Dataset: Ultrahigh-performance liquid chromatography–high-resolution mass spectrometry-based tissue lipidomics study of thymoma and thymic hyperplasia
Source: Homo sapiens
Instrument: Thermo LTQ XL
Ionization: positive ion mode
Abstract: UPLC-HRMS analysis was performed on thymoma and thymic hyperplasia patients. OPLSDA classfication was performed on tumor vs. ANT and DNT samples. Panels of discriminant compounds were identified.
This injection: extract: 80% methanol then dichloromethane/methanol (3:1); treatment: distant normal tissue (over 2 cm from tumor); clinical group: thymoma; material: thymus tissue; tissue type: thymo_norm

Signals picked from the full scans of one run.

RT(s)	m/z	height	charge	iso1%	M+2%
9	174.160	7.9e4	-	-	-
10	115.122	5.4e4	-	-	-
12	174.160	8.3e4	-	-	-
13	113.107	6.0e4	-	-	-
20	111.091	4.2e4	-	-	-
28	694.420	5.7e4	2	64	-
28	716.432	5.0e4	2	75	-
29	650.394	6.4e4	2	56	-
29	628.380	6.3e4	2	47	-
29	606.367	5.0e4	-	-	-
29	584.354	3.5e4	-	-	-
29	672.907	3.3e4	-	-	-
29	738.445	2.9e4	-	-	-
29	760.459	1.4e4	2	111	-
30	388.240	3.9e4	-	-	-
30	102.128	1.4e4	-	-	-
31	608.381	6.0e4	1	27	-
31	202.180	3.0e4	-	-	-
31	300.187	2.6e4	-	-	-
31	300.191	2.4e4	-	-	-
31	106.085	2.4e4	-	-	-
31	105.103	1.8e4	-	-	-
31	416.283	1.6e4	-	-	-
32	283.741	5.7e4	-	-	-
32	372.258	5.5e4	-	-	-
32	585.285	5.0e4	1	33	-
32	203.150	3.6e4	-	-	-
32	143.048	2.5e4	-	-	-
32	218.138	2.5e4	-	-	-
32	608.392	2.4e4	-	-	-
32	430.912	2.4e4	-	-	-
32	160.133	1.7e4	-	-	-
32	696.434	1.6e4	-	-	-
32	182.103	1.6e4	-	-	-
32	424.172	1.5e4	-	-	-
32	205.097	1.3e4	-	-	-
32	524.666	1.0e4	-	-	-
32	108.071	9.0e3	-	-	-
33	147.076	8.5e4	-	-	-
33	196.825	6.7e4	-	-	-
